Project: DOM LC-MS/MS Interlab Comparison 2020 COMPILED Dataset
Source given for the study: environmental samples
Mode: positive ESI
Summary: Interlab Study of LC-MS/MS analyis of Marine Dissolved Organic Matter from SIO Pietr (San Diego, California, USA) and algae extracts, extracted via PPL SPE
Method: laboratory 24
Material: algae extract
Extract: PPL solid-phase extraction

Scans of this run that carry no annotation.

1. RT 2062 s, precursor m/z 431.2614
{74.999, 6}
{155.834, 7}
{217.019, 25}
{248.239, 7}
{287.337, 7}
{315.887, 7}
{431.261, 100}

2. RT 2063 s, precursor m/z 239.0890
{52.895, 3}
{66.988, 4}
{162.127, 4}
{219.073, 7}
{219.083, 5}
{226.945, 4}
{239.089, 100}

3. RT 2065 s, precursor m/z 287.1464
{53.950, 4}
{53.960, 4}
{111.117, 14}
{214.219, 4}
{287.147, 100}

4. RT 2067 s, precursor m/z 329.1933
{52.956, 4}
{72.096, 5}
{98.984, 41}
{107.958, 4}
{147.943, 4}
{170.016, 5}
{174.993, 9}
{229.105, 21}
{248.280, 5}
{329.193, 100}

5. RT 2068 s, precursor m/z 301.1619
{54.024, 5}
{64.010, 7}
{111.108, 6}
{152.059, 8}
{240.038, 7}
{255.157, 7}
{301.162, 100}

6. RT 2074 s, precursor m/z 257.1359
{95.014, 2}
{113.966, 2}
{150.987, 2}
{189.086, 2}
{207.063, 2}
{220.221, 2}
{249.113, 2}
{257.136, 100}

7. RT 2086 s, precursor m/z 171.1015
{69.070, 100}
{83.086, 56}
{93.070, 35}
{95.086, 25}
{97.101, 22}
{107.085, 56}
{109.101, 24}
{111.080, 48}
{125.096, 83}
{125.133, 43}
{135.117, 45}
{153.091, 78}
{153.127, 63}
{171.100, 57}

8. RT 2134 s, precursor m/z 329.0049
{98.984, 100}
{116.995, 7}
{174.992, 24}
{176.989, 17}
{252.997, 5}

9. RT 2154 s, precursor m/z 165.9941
{73.065, 8}
{101.952, 4}
{119.962, 19}
{137.973, 7}
{142.978, 100}
{156.957, 24}
{160.989, 21}

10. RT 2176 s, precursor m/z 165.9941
{73.065, 11}
{87.044, 4}
{101.952, 5}
{119.962, 21}
{122.019, 4}
{137.973, 7}
{142.978, 100}
{156.957, 25}
{160.989, 23}

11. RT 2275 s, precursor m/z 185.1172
{55.055, 36}
{69.070, 87}
{83.086, 78}
{97.101, 64}
{107.086, 86}
{121.101, 82}
{125.096, 36}
{139.112, 77}
{149.096, 47}
{149.133, 66}
{161.973, 82}
{167.107, 100}
{167.143, 61}
{185.115, 77}
